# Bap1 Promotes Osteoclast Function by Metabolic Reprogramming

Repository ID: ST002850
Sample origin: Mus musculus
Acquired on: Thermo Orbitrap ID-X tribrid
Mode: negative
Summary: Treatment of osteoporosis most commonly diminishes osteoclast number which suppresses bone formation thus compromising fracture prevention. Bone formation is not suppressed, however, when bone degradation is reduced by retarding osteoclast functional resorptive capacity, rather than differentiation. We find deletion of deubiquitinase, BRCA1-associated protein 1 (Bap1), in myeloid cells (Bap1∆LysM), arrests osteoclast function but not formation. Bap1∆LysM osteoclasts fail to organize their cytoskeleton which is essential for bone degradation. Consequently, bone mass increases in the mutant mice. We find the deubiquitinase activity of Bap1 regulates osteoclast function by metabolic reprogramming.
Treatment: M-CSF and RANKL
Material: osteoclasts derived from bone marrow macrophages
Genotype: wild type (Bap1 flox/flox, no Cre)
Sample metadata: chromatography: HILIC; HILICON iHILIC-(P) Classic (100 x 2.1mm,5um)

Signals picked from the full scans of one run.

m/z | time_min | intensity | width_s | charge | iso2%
821.528 | 0.85 | 1.6e5 | 7 | 1 | 25
354.247 | 0.85 | 1.2e5 | 5 | - | -
241.072 | 0.85 | 1.2e5 | 8 | - | -
249.078 | 0.85 | 1.0e5 | 8 | - | -
841.503 | 0.85 | 1.0e5 | 7 | 1 | -
465.305 | 0.85 | 9.7e4 | 7 | - | -
356.262 | 0.85 | 9.2e4 | 8 | - | -
305.179 | 0.85 | 7.9e4 | 7 | - | -
255.088 | 0.85 | 7.6e4 | 7 | - | -
773.528 | 0.85 | 6.8e4 | 8 | 1 | -
274.049 | 0.85 | 5.5e4 | 8 | - | -
274.980 | 0.85 | 5.5e4 | 7 | - | -
845.528 | 0.85 | 4.7e4 | 8 | - | -
283.264 | 0.88 | 4.1e7 | 8 | 1 | 1
281.249 | 0.88 | 2.7e6 | 8 | 1 | 9
303.233 | 0.88 | 1.4e6 | 8 | 1 | -
293.176 | 0.88 | 1.3e6 | 7 | 1 | -
269.249 | 0.88 | 8.1e5 | 8 | 1 | -
329.248 | 0.88 | 8.0e5 | 7 | 1 | -
327.233 | 0.88 | 7.8e5 | 7 | 1 | 6
885.548 | 0.88 | 7.3e5 | 8 | 1 | 21
836.543 | 0.88 | 4.6e5 | 7 | 1 | 19
279.233 | 0.88 | 3.9e5 | 8 | 1 | -
255.241 | 0.88 | 3.9e5 | 8 | - | -
883.536 | 0.88 | 3.5e5 | 8 | 1 | -
267.233 | 0.88 | 3.0e5 | 10 | 1 | -
311.295 | 0.88 | 2.7e5 | 7 | 1 | -
255.227 | 0.88 | 2.6e5 | 12 | - | -
299.259 | 0.88 | 2.3e5 | 8 | - | -
297.243 | 0.88 | 2.2e5 | 8 | 1 | -
305.249 | 0.88 | 2.2e5 | 8 | 1 | -
331.264 | 0.88 | 2.1e5 | 7 | 1 | -
301.217 | 0.88 | 2.1e5 | 10 | - | -
810.526 | 0.88 | 2.0e5 | 8 | - | -
173.496 | 0.88 | 1.9e5 | 8 | - | -
269.212 | 0.88 | 1.9e5 | 8 | 1 | -
239.129 | 0.88 | 1.7e5 | 5 | - | -
162.982 | 0.88 | 1.7e5 | 8 | - | -
236.106 | 0.88 | 1.6e5 | 7 | - | -
820.516 | 0.88 | 1.5e5 | 8 | - | -
